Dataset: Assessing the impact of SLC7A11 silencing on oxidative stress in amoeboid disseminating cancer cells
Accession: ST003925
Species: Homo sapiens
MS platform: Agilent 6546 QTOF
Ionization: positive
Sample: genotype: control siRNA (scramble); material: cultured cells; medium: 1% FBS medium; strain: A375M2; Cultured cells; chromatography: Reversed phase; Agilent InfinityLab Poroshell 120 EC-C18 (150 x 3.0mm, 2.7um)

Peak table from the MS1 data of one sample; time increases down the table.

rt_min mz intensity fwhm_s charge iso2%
3.22 441.175 1.7e4 6 1 -
3.22 463.157 9.1e3 4 - -
3.22 130.050 8.0e3 10 - -
3.22 146.981 7.4e3 15 - -
3.22 207.013 6.2e3 5 - -
3.24 338.050 1.1e4 5 1 33
3.24 553.167 9.6e3 4 - -
3.24 236.992 5.5e3 6 - -
3.25 164.029 2.0e4 5 - -
3.25 240.099 5.3e3 8 - -
3.29 355.046 5.8e3 6 - -
3.30 405.023 2.6e4 5 1 -
3.30 383.041 1.6e4 5 1 -
3.30 524.981 1.3e4 5 - -
3.30 596.038 9.6e3 4 - -
3.30 715.996 7.1e3 5 - -
3.30 574.058 7.1e3 5 - -
3.30 502.999 6.1e3 5 - -
3.30 420.996 5.9e3 5 - -
3.30 169.058 5.7e3 10 - -
3.30 737.978 5.6e3 4 - -
3.30 453.923 5.6e3 6 - -
3.32 333.964 2.5e4 6 - -
3.32 271.964 2.1e4 9 1 32
3.32 355.946 1.8e4 9 1 -
3.32 170.042 1.4e4 5 - -
3.32 142.948 1.2e4 17 - -
3.32 546.963 1.2e4 5 - -
3.32 136.048 9.3e3 5 - -
3.32 102.055 7.6e3 6 - -
3.32 633.006 7.4e3 6 1 -
3.32 129.138 7.0e3 10 - -
3.32 462.980 6.4e3 5 - -
3.32 475.905 5.2e3 8 - -
3.34 229.980 1.1e4 8 - -
3.34 140.068 1.0e4 4 - -
3.34 611.024 7.6e3 5 - -
3.34 246.181 7.2e3 8 - -
3.35 112.112 6.9e3 9 - -
3.37 180.903 1.3e4 18 - -
3.37 264.899 6.5e3 14 - -
3.37 219.026 6.1e3 12 - -
3.40 119.060 1.8e4 9 1 -
3.40 125.047 1.5e4 8 1 -
3.40 108.044 7.7e3 8 - -
3.40 138.082 7.2e3 8 - -
3.42 109.076 6.8e3 9 - -
3.44 110.060 9.8e3 8 - -
3.44 163.124 5.7e3 9 - -
3.45 370.050 1.4e4 6 1 -
3.45 292.102 1.3e4 6 1 -
3.45 354.089 1.3e4 7 - -
3.45 412.034 6.1e3 7 - -
3.45 731.991 5.7e3 7 - -
3.47 674.033 2.6e4 7 1 9
3.47 426.990 2.2e4 7 1 -
3.47 630.069 2.2e4 6 1 -
3.47 399.144 1.8e4 8 1 -
3.47 274.091 1.5e4 6 1 -
3.47 474.035 1.2e4 6 - -
3.47 204.086 1.1e4 6 - -
3.47 793.991 1.0e4 7 1 -
3.47 298.096 5.7e3 8 - -
3.47 186.076 5.6e3 6 - -
3.49 250.093 1.9e4 6 1 -
3.49 244.079 5.2e3 7 - -
3.50 242.916 1.5e4 13 - -
3.50 129.066 1.3e4 5 - -
3.50 258.121 1.1e4 7 - -
3.50 136.931 8.9e3 9 - -
3.52 365.105 7.0e3 16 1 -
3.52 224.906 5.2e3 12 - -
3.54 113.029 1.5e4 6 - -
3.54 671.923 7.2e3 7 - -
3.54 715.888 6.0e3 4 - -
3.54 892.287 5.9e3 7 1 -
3.55 595.929 2.1e4 6 - -
3.55 154.059 2.0e4 5 - -
3.55 115.050 1.7e4 5 - -
3.55 136.048 1.6e4 6 - -
3.55 133.073 1.3e4 6 - -
3.55 749.910 1.0e4 8 - -
3.55 589.918 1.0e4 5 - -
3.55 1102.922 7.9e3 4 - -
3.55 693.904 7.9e3 5 - -
3.55 771.891 6.9e3 6 - -
3.55 410.025 5.7e3 6 - -
3.57 567.934 2.1e4 9 - -
3.57 545.951 2.0e4 10 1 24
3.57 1058.958 1.8e4 5 1 11
3.57 661.053 1.6e4 4 - -
3.57 263.146 1.5e4 5 - -
3.57 1036.977 1.5e4 5 1 -
3.57 683.035 1.3e4 4 - -
3.57 727.928 1.3e4 8 - -
3.57 280.898 1.2e4 8 - -
3.57 1080.940 1.2e4 5 - -
3.57 639.070 1.0e4 4 - -
3.57 705.015 8.6e3 4 - -
3.57 394.930 7.2e3 10 - -
3.57 705.945 5.8e3 6 - -
3.57 1014.994 5.8e3 5 - -
3.57 1074.925 5.2e3 7 - -
3.59 116.070 1.9e4 6 - -
3.59 730.238 8.8e3 6 1 -
3.59 416.911 6.5e3 9 - -
3.59 302.880 6.1e3 7 - -
3.60 335.094 2.2e4 6 - -
3.60 471.999 1.9e4 6 - -
3.60 200.932 1.2e4 7 - -
3.60 568.184 1.1e4 6 1 -
3.60 466.012 9.8e3 6 - -
3.60 376.918 8.1e3 9 - -
3.60 730.234 7.0e3 8 1 -
3.60 685.280 6.6e3 7 1 -
3.62 523.997 1.8e4 6 - -
3.62 119.035 1.4e4 5 - -
3.62 524.056 1.4e4 5 1 -
3.62 357.249 1.2e4 6 - -
3.62 110.071 1.2e4 5 - -
3.62 862.059 1.1e4 5 1 -
3.62 324.058 1.0e4 4 - -
3.62 141.065 9.9e3 4 - -
3.62 565.966 9.6e3 5 - -
3.62 444.031 8.4e3 5 - -
3.62 487.994 7.6e3 5 - -
3.62 465.984 7.6e3 5 - -
3.62 155.117 7.4e3 5 - -
3.62 330.059 6.9e3 6 - -
3.62 368.022 6.3e3 5 - -
3.62 314.963 5.8e3 6 - -
3.62 170.117 5.7e3 8 - -
3.62 702.067 5.7e3 5 - -
3.62 593.959 5.5e3 4 - -
3.62 549.970 5.3e3 4 - -
3.64 708.078 2.2e4 5 1 8
3.64 200.139 2.0e4 5 - -
3.64 183.112 1.9e4 6 1 -
3.64 155.081 1.8e4 6 - -
3.64 343.233 1.4e4 6 1 -
3.64 110.060 7.2e3 6 - -
3.64 884.039 7.1e3 6 - -
3.64 806.054 6.7e3 5 - -
3.64 167.092 6.5e3 6 - -
3.64 146.081 6.3e3 5 - -
3.64 766.039 6.1e3 5 - -
3.64 580.014 5.3e3 4 - -
3.64 101.059 5.2e3 4 - -
3.65 150.077 2.2e4 5 - -
3.65 313.223 2.1e4 5 1 -
3.65 589.942 1.5e4 9 1 -
3.65 583.926 1.1e4 13 1 -
3.65 371.228 9.8e3 5 - -
3.65 252.170 8.7e3 8 - -
3.65 828.036 6.9e3 7 - -
3.65 405.207 6.8e3 6 - -
3.65 281.124 6.4e3 8 - -
3.65 293.194 5.7e3 6 - -
3.67 162.112 1.6e4 8 - -
3.67 158.117 1.2e4 8 - -
3.67 613.158 6.4e3 7 - -
3.67 100.076 5.2e3 6 - -
3.69 137.071 2.2e4 20 - -
3.69 561.943 8.3e3 14 1 -
3.69 362.875 8.1e3 14 - -
3.69 611.923 6.0e3 8 - -
3.70 164.930 2.3e4 13 - -
3.70 465.317 1.9e4 8 1 -
3.70 122.060 1.2e4 7 - -
3.72 214.155 1.9e4 10 - -
3.72 115.123 1.8e4 6 - -
3.72 120.953 7.6e3 19 - -
3.72 142.948 6.3e3 15 - -
3.72 384.856 5.3e3 17 - -
3.74 381.081 7.2e3 7 - -
3.74 316.123 6.1e3 7 - -
3.75 272.160 2.7e4 6 1 -
3.75 229.154 1.7e4 6 1 -
3.75 102.091 1.4e4 6 - -
3.75 314.207 1.2e4 6 1 -
3.75 200.974 1.1e4 9 - -
3.75 294.141 6.4e3 10 - -
3.75 242.926 5.6e3 9 - -
3.75 116.089 5.3e3 13 - -
3.77 202.924 2.0e4 40 - -
3.77 259.113 1.0e4 23 - -
3.77 250.093 1.0e4 6 - -
3.77 355.233 6.8e3 5 - -
3.77 330.201 6.6e3 8 - -
3.77 298.096 6.6e3 7 - -
3.77 262.127 6.6e3 6 - -
3.77 206.055 6.0e3 22 - -
3.77 178.086 6.0e3 7 - -
3.77 181.096 5.8e3 7 - -
3.79 136.931 2.3e4 27 - -
3.79 462.843 8.2e3 35 - -
3.79 166.062 7.0e3 17 - -
3.79 248.148 6.0e3 7 - -
3.79 178.992 5.5e3 9 - -
3.80 241.154 2.6e4 8 - -
